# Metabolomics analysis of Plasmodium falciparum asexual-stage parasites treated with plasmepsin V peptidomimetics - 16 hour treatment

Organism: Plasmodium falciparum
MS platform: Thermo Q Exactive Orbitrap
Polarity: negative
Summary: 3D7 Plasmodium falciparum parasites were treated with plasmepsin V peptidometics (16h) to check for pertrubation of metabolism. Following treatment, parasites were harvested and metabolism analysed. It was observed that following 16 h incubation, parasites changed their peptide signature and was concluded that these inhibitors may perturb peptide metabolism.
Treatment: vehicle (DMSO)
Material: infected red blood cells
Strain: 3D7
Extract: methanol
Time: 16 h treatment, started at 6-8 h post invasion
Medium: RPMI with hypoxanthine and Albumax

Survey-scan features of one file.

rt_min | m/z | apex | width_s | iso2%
13.60 | 347.120 | 1.6e5 | 13 | -
13.60 | 793.982 | 7.6e4 | 13 | -
13.62 | 203.054 | 2.4e5 | 15 | -
13.62 | 844.184 | 2.3e5 | 11 | -
13.62 | 882.140 | 1.3e5 | 10 | -
13.62 | 198.905 | 1.2e5 | 28 | -
13.62 | 259.020 | 1.1e5 | 11 | -
13.64 | 95.986 | 1.1e5 | 8 | -
13.64 | 139.976 | 1.0e5 | 10 | -
13.64 | 274.995 | 8.7e4 | 11 | -
13.64 | 356.940 | 5.8e4 | 10 | -
13.65 | 363.151 | 1.3e5 | 14 | -
13.65 | 263.018 | 6.4e4 | 12 | -
13.65 | 212.874 | 6.3e4 | 10 | -
13.67 | 720.062 | 7.5e4 | 10 | -
13.67 | 545.196 | 6.3e4 | 10 | -
13.68 | 181.104 | 1.1e5 | 8 | -
13.68 | 318.984 | 9.5e4 | 11 | -
13.68 | 233.007 | 6.6e4 | 10 | -
13.68 | 181.050 | 6.2e4 | 10 | -
13.70 | 211.001 | 2.0e5 | 16 | -
13.70 | 736.036 | 2.0e5 | 11 | 50
13.70 | 292.960 | 1.9e5 | 10 | -
13.70 | 239.030 | 1.4e5 | 10 | -
13.70 | 276.986 | 9.8e4 | 8 | -
13.70 | 237.029 | 8.4e4 | 13 | -
13.70 | 918.113 | 6.3e4 | 8 | -
13.72 | 576.031 | 1.0e5 | 10 | -
13.72 | 231.099 | 9.1e4 | 18 | -
13.72 | 371.137 | 7.0e4 | 12 | -
13.72 | 281.028 | 6.4e4 | 10 | -
13.72 | 475.038 | 6.0e4 | 5 | -
13.73 | 224.056 | 2.8e5 | 16 | -
13.73 | 257.001 | 1.6e5 | 11 | -
13.73 | 328.937 | 1.4e5 | 9 | -
13.73 | 312.963 | 7.9e4 | 5 | -
13.75 | 163.061 | 1.6e5 | 17 | -
13.75 | 294.958 | 9.4e4 | 10 | -
13.75 | 330.934 | 7.8e4 | 9 | -
13.75 | 404.867 | 6.9e4 | 7 | -
13.75 | 241.027 | 6.4e4 | 8 | -
13.75 | 402.870 | 6.3e4 | 9 | -
13.76 | 290.981 | 2.3e5 | 11 | -
13.76 | 399.128 | 1.6e5 | 10 | -
13.76 | 217.083 | 1.1e5 | 10 | -
13.78 | 292.978 | 1.8e5 | 11 | -
13.78 | 195.070 | 1.4e5 | 17 | -
13.78 | 246.814 | 8.4e4 | 12 | -
13.78 | 385.116 | 7.4e4 | 7 | -
13.78 | 195.036 | 7.3e4 | 17 | -
13.78 | 401.125 | 6.0e4 | 8 | -
13.78 | 248.811 | 5.9e4 | 9 | -
13.79 | 171.006 | 1.2e5 | 17 | -
13.79 | 268.984 | 9.8e4 | 10 | -
13.79 | 89.024 | 8.3e4 | 10 | -
13.79 | 348.940 | 6.2e4 | 6 | -
13.81 | 318.096 | 3.7e5 | 14 | -
13.81 | 368.908 | 9.0e4 | 9 | -
13.81 | 442.841 | 8.0e4 | 8 | -
13.81 | 487.233 | 7.2e4 | 28 | -
13.83 | 366.911 | 2.3e5 | 10 | -
13.83 | 364.914 | 1.9e5 | 10 | -
13.83 | 440.843 | 1.6e5 | 8 | -
13.83 | 488.236 | 9.8e4 | 18 | -
13.83 | 438.846 | 8.8e4 | 9 | -
13.83 | 219.074 | 7.6e4 | 8 | -
13.83 | 177.040 | 7.5e4 | 7 | -
13.83 | 334.072 | 7.4e4 | 7 | -
13.83 | 322.743 | 6.1e4 | 8 | -
13.84 | 292.073 | 1.8e5 | 14 | -
13.84 | 164.836 | 1.3e5 | 7 | -
13.84 | 430.043 | 1.2e5 | 15 | -
13.84 | 242.080 | 8.0e4 | 9 | -
13.84 | 195.086 | 7.9e4 | 10 | -
13.84 | 219.087 | 6.4e4 | 12 | -
13.86 | 217.070 | 3.0e5 | 18 | -
13.86 | 217.020 | 1.5e5 | 9 | -
13.86 | 240.795 | 8.5e4 | 9 | -
13.86 | 256.095 | 6.1e4 | 9 | -
13.87 | 412.031 | 1.9e5 | 13 | -
13.87 | 166.860 | 9.6e4 | 14 | -
13.87 | 96.965 | 7.3e4 | 7 | -
13.89 | 92.928 | 2.7e5 | 10 | -
13.89 | 189.088 | 1.9e5 | 19 | -
13.89 | 217.008 | 1.7e5 | 5 | -
13.89 | 217.083 | 1.7e5 | 7 | -
13.89 | 533.106 | 1.1e5 | 14 | -
13.89 | 242.790 | 1.1e5 | 15 | -
13.89 | 96.958 | 8.5e4 | 7 | -
13.89 | 545.037 | 6.3e4 | 6 | -
13.91 | 316.723 | 2.1e5 | 18 | -
13.91 | 228.099 | 1.8e5 | 13 | -
13.91 | 318.720 | 1.7e5 | 21 | -
13.91 | 472.108 | 1.4e5 | 12 | -
13.91 | 466.586 | 1.2e5 | 10 | -
13.91 | 99.970 | 9.5e4 | 28 | -
13.91 | 96.960 | 8.6e4 | 8 | -
13.91 | 149.009 | 8.1e4 | 6 | -
13.91 | 630.426 | 6.9e4 | 11 | -
13.92 | 94.925 | 2.2e5 | 18 | -
13.92 | 209.067 | 2.2e5 | 12 | -
13.92 | 97.973 | 1.6e5 | 11 | -
13.92 | 390.656 | 1.3e5 | 14 | -
13.92 | 96.963 | 1.1e5 | 9 | -
13.92 | 126.904 | 1.0e5 | 16 | -
13.92 | 320.718 | 7.7e4 | 13 | -
13.92 | 96.975 | 7.5e4 | 6 | -
13.92 | 244.787 | 6.9e4 | 14 | -
13.94 | 480.562 | 1.5e5 | 15 | -
13.94 | 262.759 | 1.4e5 | 22 | -
13.94 | 248.054 | 1.3e5 | 22 | -
13.94 | 314.727 | 1.2e5 | 18 | -
13.94 | 96.982 | 8.0e4 | 6 | -
13.95 | 239.077 | 2.1e5 | 23 | -
13.95 | 410.624 | 1.5e5 | 18 | -
13.95 | 484.556 | 1.5e5 | 9 | -
13.95 | 392.653 | 1.2e5 | 12 | -
13.95 | 404.632 | 1.0e5 | 9 | -
13.95 | 168.858 | 9.2e4 | 15 | -
13.95 | 554.495 | 8.2e4 | 9 | -
13.95 | 210.932 | 8.2e4 | 9 | -
13.95 | 266.043 | 8.1e4 | 9 | -
13.95 | 464.589 | 7.8e4 | 12 | -
13.95 | 388.661 | 7.6e4 | 10 | -
13.95 | 560.487 | 7.5e4 | 6 | -
13.95 | 486.554 | 7.0e4 | 8 | -
13.95 | 338.689 | 7.0e4 | 10 | -
13.95 | 128.901 | 6.7e4 | 13 | -
13.95 | 420.110 | 6.5e4 | 7 | -
13.95 | 706.356 | 5.8e4 | 9 | -
13.97 | 418.112 | 1.9e5 | 13 | -
13.97 | 482.559 | 1.9e5 | 13 | -
13.97 | 89.024 | 1.4e5 | 9 | -
13.97 | 196.064 | 5.9e4 | 25 | -
13.98 | 336.691 | 2.3e5 | 18 | -
13.98 | 305.045 | 2.1e5 | 26 | -
13.98 | 208.935 | 1.9e5 | 10 | -
13.98 | 556.493 | 1.2e5 | 13 | -
13.98 | 558.490 | 9.9e4 | 9 | -
13.98 | 540.518 | 8.4e4 | 8 | -
13.98 | 160.842 | 6.4e4 | 9 | -
13.98 | 708.354 | 6.3e4 | 8 | -
13.98 | 131.054 | 6.1e4 | 19 | -
13.98 | 144.870 | 5.8e4 | 13 | -
14.00 | 330.700 | 3.4e5 | 17 | -
14.00 | 330.077 | 2.9e5 | 20 | -
14.00 | 406.629 | 2.4e5 | 15 | -
14.00 | 246.081 | 1.4e5 | 16 | -
14.00 | 349.072 | 8.5e4 | 5 | -
14.00 | 108.937 | 8.4e4 | 35 | -
14.00 | 412.621 | 6.3e4 | 13 | -
14.00 | 704.358 | 6.2e4 | 9 | -
14.02 | 96.963 | 8.9e4 | 4 | -
14.03 | 347.075 | 2.0e5 | 17 | -
14.05 | 249.109 | 1.0e5 | 9 | -
14.05 | 366.893 | 7.9e4 | 22 | -
14.05 | 233.103 | 7.3e4 | 7 | -
14.06 | 408.627 | 2.3e5 | 18 | -
14.06 | 186.829 | 2.3e5 | 26 | -
14.06 | 175.061 | 1.0e5 | 7 | -
14.06 | 108.899 | 7.0e4 | 22 | -
14.08 | 364.895 | 2.7e5 | 17 | -
14.08 | 438.828 | 8.4e4 | 5 | -
14.08 | 641.760 | 6.0e4 | 7 | -
14.09 | 262.141 | 3.4e5 | 40 | -
14.09 | 96.963 | 1.5e5 | 19 | -
14.09 | 100.971 | 9.3e4 | 8 | -
14.09 | 401.991 | 9.0e4 | 7 | -
14.11 | 169.834 | 2.9e5 | 18 | -
14.11 | 217.065 | 1.8e5 | 11 | -
14.11 | 214.950 | 1.1e5 | 10 | -
14.11 | 96.980 | 1.0e5 | 9 | -
14.12 | 215.077 | 2.1e5 | 5 | -
14.12 | 171.832 | 1.9e5 | 16 | -
14.12 | 329.153 | 1.9e5 | 18 | -
14.12 | 216.989 | 1.2e5 | 9 | -
14.12 | 203.985 | 1.0e5 | 14 | -
14.12 | 397.093 | 6.5e4 | 13 | -
14.12 | 108.906 | 5.9e4 | 19 | -
14.14 | 395.096 | 2.5e5 | 12 | -
14.16 | 419.962 | 2.5e5 | 15 | -
14.16 | 167.837 | 2.3e5 | 16 | -
14.16 | 455.939 | 1.1e5 | 7 | -
14.16 | 135.895 | 1.1e5 | 18 | -
14.16 | 193.035 | 1.1e5 | 9 | -
14.16 | 613.160 | 1.0e5 | 9 | -
14.16 | 495.892 | 9.7e4 | 10 | -
14.16 | 362.121 | 6.3e4 | 7 | -
14.17 | 288.966 | 2.8e5 | 16 | -
14.17 | 362.898 | 2.1e5 | 17 | -
14.17 | 315.901 | 2.0e5 | 16 | -
14.17 | 174.828 | 2.0e5 | 13 | -
14.17 | 276.092 | 1.8e5 | 12 | -
14.17 | 389.834 | 1.8e5 | 15 | -
14.17 | 218.067 | 1.7e5 | 9 | -
14.17 | 328.059 | 1.4e5 | 12 | -
14.17 | 112.986 | 1.4e5 | 6 | -
14.17 | 663.087 | 1.4e5 | 7 | -
14.17 | 254.078 | 1.0e5 | 8 | -
14.17 | 371.219 | 9.6e4 | 13 | -
